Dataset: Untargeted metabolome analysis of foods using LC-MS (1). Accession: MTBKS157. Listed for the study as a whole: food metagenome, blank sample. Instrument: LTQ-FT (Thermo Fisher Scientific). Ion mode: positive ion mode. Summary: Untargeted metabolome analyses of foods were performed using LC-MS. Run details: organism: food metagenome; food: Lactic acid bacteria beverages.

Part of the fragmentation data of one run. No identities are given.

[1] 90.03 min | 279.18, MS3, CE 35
- 95.088 (11)
- 96.879 (11)
- 104.878 (13)
- 107.339 (4)
- 119.124 (3)
- 120.862 (22)
- 125.231 (3)
- 132.838 (13)
- 135.135 (3)
- 140.642 (3)
- 145.258 (4)
- 146.994 (21)
- 149.045 (7)
- 154.954 (12)
- 159.132 (14)
- 160.940 (5)
- 165.258 (11)
- 169.006 (22)
- 171.153 (9)
- 173.189 (4)
- 175.400 (9)
- 180.946 (9)
- 183.064 (47)
- 185.165 (3)
- 187.122 (15)
- 203.255 (68)
- 217.197 (4)
- 219.313 (17)
- 221.084 (88)
- 223.195 (10)
- 229.353 (5)
- 235.112 (5)
- 237.378 (17)
- 243.181 (27)
- 251.350 (8)
- 261.217 (100)

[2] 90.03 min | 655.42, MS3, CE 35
- 221.012 (7)
- 225.165 (11)
- 248.926 (16)
- 265.211 (41)
- 268.994 (26)
- 283.380 (8)
- 353.061 (10)
- 373.399 (32)
- 403.400 (10)
- 416.761 (23)
- 417.401 (9)
- 419.151 (14)
- 444.906 (9)
- 447.064 (7)
- 488.980 (22)
- 507.079 (41)
- 509.684 (19)
- 523.316 (14)
- 531.561 (16)
- 548.754 (7)
- 549.581 (36)
- 550.649 (15)
- 551.323 (100)
- 611.435 (32)
- 637.268 (50)

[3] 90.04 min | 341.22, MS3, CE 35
- 118.898 (12)
- 135.009 (32)
- 145.220 (10)
- 171.272 (12)
- 173.110 (20)
- 184.947 (20)
- 219.537 (24)
- 233.313 (44)
- 246.975 (18)
- 251.454 (100)
- 259.106 (21)
- 323.059 (63)

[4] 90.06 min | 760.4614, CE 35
- 264.950 (3)
- 353.191 (2)
- 373.316 (5)
- 417.036 (2)
- 504.908 (2)
- 639.404 (11)
- 655.368 (2)
- 699.347 (3)
- 742.763 (19)
- 743.364 (100)

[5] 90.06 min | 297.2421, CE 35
- 109.134 (3)
- 122.892 (3)
- 153.126 (6)
- 171.153 (3)
- 203.174 (4)
- 221.161 (3)
- 224.946 (2)
- 237.228 (6)
- 239.153 (20)
- 243.155 (7)
- 257.049 (3)
- 261.078 (11)
- 279.219 (100)
- 280.290 (8)

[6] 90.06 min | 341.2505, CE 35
- 151.195 (2)
- 173.052 (6)
- 182.981 (3)
- 187.073 (3)
- 247.240 (8)
- 253.048 (3)
- 287.319 (4)
- 305.312 (7)
- 323.278 (100)

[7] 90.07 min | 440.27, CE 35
- 135.064 (22)
- 239.261 (15)
- 243.146 (6)
- 245.003 (21)
- 263.081 (18)
- 277.092 (37)
- 281.280 (29)
- 311.150 (9)
- 329.923 (11)
- 342.180 (16)
- 346.196 (18)
- 387.047 (9)
- 390.840 (8)
- 395.455 (25)
- 404.403 (12)
- 405.050 (5)
- 408.358 (12)
- 421.060 (13)
- 422.296 (100)
- 423.187 (17)

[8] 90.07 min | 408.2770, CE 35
- 138.929 (37)
- 153.132 (71)
- 154.902 (33)
- 175.025 (14)
- 179.821 (30)
- 187.242 (20)
- 201.009 (45)
- 228.980 (32)
- 243.249 (48)
- 245.274 (53)
- 257.126 (35)
- 281.003 (25)
- 292.242 (31)
- 297.249 (17)
- 319.049 (46)
- 331.270 (30)
- 343.265 (14)
- 348.180 (15)
- 356.998 (27)
- 359.329 (97)
- 363.395 (21)
- 367.310 (52)
- 373.192 (22)
- 377.179 (15)
- 383.761 (19)
- 387.234 (76)
- 389.783 (100)

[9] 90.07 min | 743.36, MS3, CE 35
- 224.981 (31)
- 236.360 (6)
- 249.208 (6)
- 251.046 (6)
- 253.000 (7)
- 271.379 (7)
- 283.202 (6)
- 295.240 (20)
- 297.266 (5)
- 313.026 (17)
- 315.386 (7)
- 338.898 (8)
- 354.973 (9)
- 356.788 (10)
- 357.521 (5)
- 373.258 (34)
- 397.459 (5)
- 399.144 (7)
- 400.897 (8)
- 401.563 (29)
- 403.391 (10)
- 417.136 (8)
- 419.305 (19)
- 463.283 (17)
- 505.328 (12)
- 507.143 (23)
- 533.255 (10)
- 535.093 (5)
- 551.542 (16)
- 567.713 (10)
- 611.107 (8)
- 639.181 (100)
- 639.993 (15)
- 655.404 (31)
- 699.283 (12)
- 725.076 (32)

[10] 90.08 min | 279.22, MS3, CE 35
- 91.001 (4)
- 96.943 (3)
- 98.792 (4)
- 104.802 (8)
- 107.121 (14)
- 109.046 (3)
- 111.080 (7)
- 123.001 (11)
- 125.060 (4)
- 134.955 (2)
- 137.225 (7)
- 151.137 (10)
- 154.460 (4)
- 155.262 (13)
- 159.073 (14)
- 161.410 (9)
- 163.081 (3)
- 173.216 (5)
- 175.095 (13)
- 177.142 (15)
- 179.278 (4)
- 182.976 (19)
- 187.218 (5)
- 195.044 (12)
- 197.018 (16)
- 199.479 (12)
- 201.120 (3)
- 203.014 (24)
- 219.042 (6)
- 221.317 (41)
- 233.052 (9)
- 237.275 (26)
- 243.154 (52)
- 251.237 (7)
- 261.259 (100)
- 262.154 (9)

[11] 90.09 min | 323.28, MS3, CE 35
- 107.077 (2)
- 128.971 (6)
- 135.068 (7)
- 142.937 (2)
- 148.973 (8)
- 151.105 (7)
- 155.161 (11)
- 157.045 (6)
- 161.042 (3)
- 167.112 (3)
- 169.023 (35)
- 170.964 (3)
- 183.122 (50)
- 185.001 (4)
- 193.282 (2)
- 197.218 (15)
- 207.357 (3)
- 217.248 (3)
- 223.376 (5)
- 225.189 (7)
- 226.921 (3)
- 235.157 (3)
- 245.214 (8)
- 247.245 (26)
- 265.206 (5)
- 267.483 (2)
- 277.003 (4)
- 280.732 (2)
- 287.132 (5)
- 295.198 (26)
- 305.300 (100)

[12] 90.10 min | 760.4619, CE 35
- 273.309 (3)
- 353.281 (2)
- 373.265 (4)
- 417.360 (3)
- 567.313 (2)
- 639.379 (14)
- 655.029 (3)
- 725.723 (2)
- 743.255 (100)

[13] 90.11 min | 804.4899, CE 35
- 251.241 (3)
- 315.388 (4)
- 353.012 (2)
- 373.161 (6)
- 416.876 (2)
- 419.425 (3)
- 445.168 (3)
- 594.968 (3)
- 683.338 (13)
- 743.379 (3)
- 787.292 (100)
- 787.973 (2)

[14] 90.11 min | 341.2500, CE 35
- 163.047 (2)
- 172.816 (3)
- 187.032 (3)
- 210.875 (3)
- 223.233 (2)
- 302.850 (2)
- 305.208 (4)
- 323.319 (100)

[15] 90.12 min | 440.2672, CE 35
- 143.155 (3)
- 161.072 (3)
- 172.891 (10)
- 185.149 (13)
- 195.221 (9)
- 207.052 (11)
- 209.094 (4)
- 211.829 (4)
- 217.216 (11)
- 267.147 (21)
- 277.130 (10)
- 300.968 (5)
- 311.847 (14)
- 313.216 (12)
- 325.145 (6)
- 335.280 (5)
- 339.412 (20)
- 341.408 (6)
- 353.402 (9)
- 367.245 (6)
- 375.067 (5)
- 383.227 (11)
- 386.985 (18)
- 390.656 (7)
- 391.296 (10)
- 393.962 (6)
- 397.970 (5)
- 398.970 (27)
- 405.077 (30)
- 409.348 (27)
- 412.475 (18)
- 422.336 (100)
- 423.261 (12)

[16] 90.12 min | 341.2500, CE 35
- 105.030 (5)
- 249.008 (3)
- 299.267 (2)
- 325.310 (100)

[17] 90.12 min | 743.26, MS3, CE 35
- 267.040 (24)
- 372.832 (53)
- 507.309 (54)
- 639.328 (100)

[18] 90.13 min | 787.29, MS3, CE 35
- 551.251 (45)
- 730.827 (100)

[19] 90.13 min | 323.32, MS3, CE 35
- 128.910 (3)
- 130.941 (7)
- 133.026 (6)
- 135.048 (4)
- 136.850 (11)
- 142.996 (3)
- 155.033 (11)
- 157.094 (11)
- 163.061 (3)
- 165.002 (12)
- 167.147 (2)
- 169.064 (54)
- 171.166 (9)
- 175.213 (5)
- 181.177 (4)
- 183.074 (44)
- 197.343 (10)
- 199.340 (2)
- 201.011 (3)
- 205.112 (12)
- 217.141 (5)
- 221.219 (4)
- 226.624 (5)
- 229.170 (4)
- 245.452 (10)
- 247.064 (18)
- 259.165 (4)
- 265.444 (11)
- 267.062 (3)
- 277.433 (3)
- 279.447 (4)
- 287.216 (3)
- 295.332 (45)
- 303.114 (4)
- 305.316 (100)
- 320.933 (10)

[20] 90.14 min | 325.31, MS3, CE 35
- 94.992 (4)
- 111.189 (5)
- 117.145 (4)
- 120.952 (8)
- 144.918 (6)
- 156.989 (15)
- 163.036 (6)
- 169.048 (4)
- 170.884 (6)
- 182.797 (2)
- 184.812 (3)
- 196.962 (2)
- 199.197 (5)
- 211.201 (4)
- 217.158 (5)
- 241.323 (5)
- 247.390 (10)
- 249.320 (12)
- 253.034 (3)
- 255.253 (3)
- 279.182 (4)
- 297.180 (11)
- 307.235 (100)

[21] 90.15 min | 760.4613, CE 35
- 269.094 (3)
- 373.160 (8)
- 374.309 (6)
- 464.282 (6)
- 505.095 (2)
- 612.319 (2)
- 639.116 (18)
- 640.374 (18)
- 655.566 (3)
- 656.406 (2)
- 699.208 (2)
- 700.174 (6)
- 743.330 (57)
- 744.348 (100)

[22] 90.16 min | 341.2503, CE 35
- 121.039 (2)
- 122.970 (2)
- 142.864 (2)
- 173.131 (2)
- 196.823 (3)
- 209.025 (3)
- 223.267 (3)
- 247.287 (4)
- 305.296 (6)
- 323.357 (100)

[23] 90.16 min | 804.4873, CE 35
- 249.092 (3)
- 309.219 (7)
- 313.114 (3)
- 353.022 (2)
- 355.311 (5)
- 357.243 (4)
- 373.392 (6)
- 397.439 (3)
- 401.354 (3)
- 417.405 (6)
- 441.309 (2)
- 463.378 (5)
- 489.422 (6)
- 507.509 (5)
- 523.607 (6)
- 548.773 (3)
- 593.388 (9)
- 639.584 (4)
- 681.321 (7)
- 683.422 (17)
- 699.126 (4)
- 704.371 (3)
- 723.127 (7)
- 730.402 (3)
- 743.127 (3)
- 769.260 (3)
- 786.078 (7)
- 787.448 (100)

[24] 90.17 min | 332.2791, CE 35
- 126.883 (13)
- 136.961 (4)
- 167.996 (9)
- 188.123 (15)
- 198.975 (5)
- 200.844 (8)
- 203.218 (7)
- 209.239 (5)
- 219.144 (7)
- 220.183 (13)
- 221.221 (13)
- 227.189 (27)
- 237.060 (5)
- 244.173 (22)
- 253.270 (4)
- 261.269 (5)
- 264.295 (8)
- 272.255 (10)
- 280.905 (10)
- 282.920 (10)
- 287.209 (6)
- 289.979 (12)
- 291.055 (12)
- 292.169 (11)
- 297.075 (19)
- 301.169 (28)
- 304.239 (8)
- 310.707 (21)
- 313.988 (100)
- 315.113 (68)

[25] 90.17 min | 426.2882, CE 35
- 135.035 (20)
- 150.011 (43)
- 170.884 (15)
- 195.049 (10)
- 231.178 (65)
- 234.225 (22)
- 238.298 (23)
- 243.233 (18)
- 263.127 (65)
- 265.030 (49)
- 280.861 (41)
- 310.875 (51)
- 359.236 (34)
- 364.812 (8)
- 391.862 (14)
- 408.180 (100)
- 409.382 (47)

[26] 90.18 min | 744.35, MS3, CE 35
- 235.223 (8)
- 251.123 (16)
- 267.220 (33)
- 306.674 (11)
- 313.231 (15)
- 323.421 (17)
- 343.031 (8)
- 357.024 (9)
- 374.666 (22)
- 391.358 (39)
- 397.205 (5)
- 446.520 (16)
- 507.561 (26)
- 549.908 (17)
- 568.414 (24)
- 594.451 (10)
- 637.520 (10)
- 640.155 (100)
- 656.088 (40)
- 681.643 (14)
- 700.229 (10)
- 741.036 (21)

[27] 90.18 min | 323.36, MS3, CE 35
- 105.086 (2)
- 106.916 (11)
- 120.983 (3)
- 124.779 (14)
- 129.077 (3)
- 130.967 (5)
- 139.047 (5)
- 142.825 (15)
- 147.150 (16)
- 154.864 (13)
- 157.173 (20)
- 159.143 (4)
- 169.115 (60)
- 171.413 (22)
- 177.150 (4)
- 180.891 (17)
- 183.019 (53)
- 185.064 (6)
- 196.994 (49)
- 203.266 (7)
- 217.075 (12)
- 225.318 (25)
- 239.227 (5)
- 243.405 (7)
- 245.418 (41)
- 247.145 (43)
- 248.688 (4)
- 265.258 (27)
- 277.408 (2)
- 281.374 (6)
- 283.395 (11)
- 287.358 (18)
- 295.348 (28)
- 305.330 (100)
- 313.247 (8)

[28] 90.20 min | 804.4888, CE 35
- 264.885 (3)
- 271.299 (2)
- 303.086 (7)
- 357.108 (4)
- 417.668 (4)
- 419.113 (7)
- 441.147 (5)
- 549.303 (5)
- 595.302 (4)
- 637.076 (4)
- 683.207 (11)
- 683.855 (2)
- 699.439 (9)
- 787.310 (100)

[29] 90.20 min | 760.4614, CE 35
- 249.268 (4)
- 264.850 (3)
- 309.212 (3)
- 374.261 (2)
- 417.349 (3)
- 445.724 (2)
- 523.371 (2)
- 533.403 (2)
- 595.356 (2)
- 638.451 (2)
- 639.518 (16)
- 640.311 (12)
- 656.461 (4)
- 700.208 (7)
- 743.248 (61)
- 744.289 (100)

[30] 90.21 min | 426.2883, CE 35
- 215.085 (10)
- 273.974 (7)
- 303.347 (5)
- 305.027 (6)
- 334.852 (7)
- 363.374 (7)
- 367.037 (12)
- 381.763 (5)
- 395.285 (14)
- 408.158 (100)
- 409.450 (34)
- 417.223 (7)
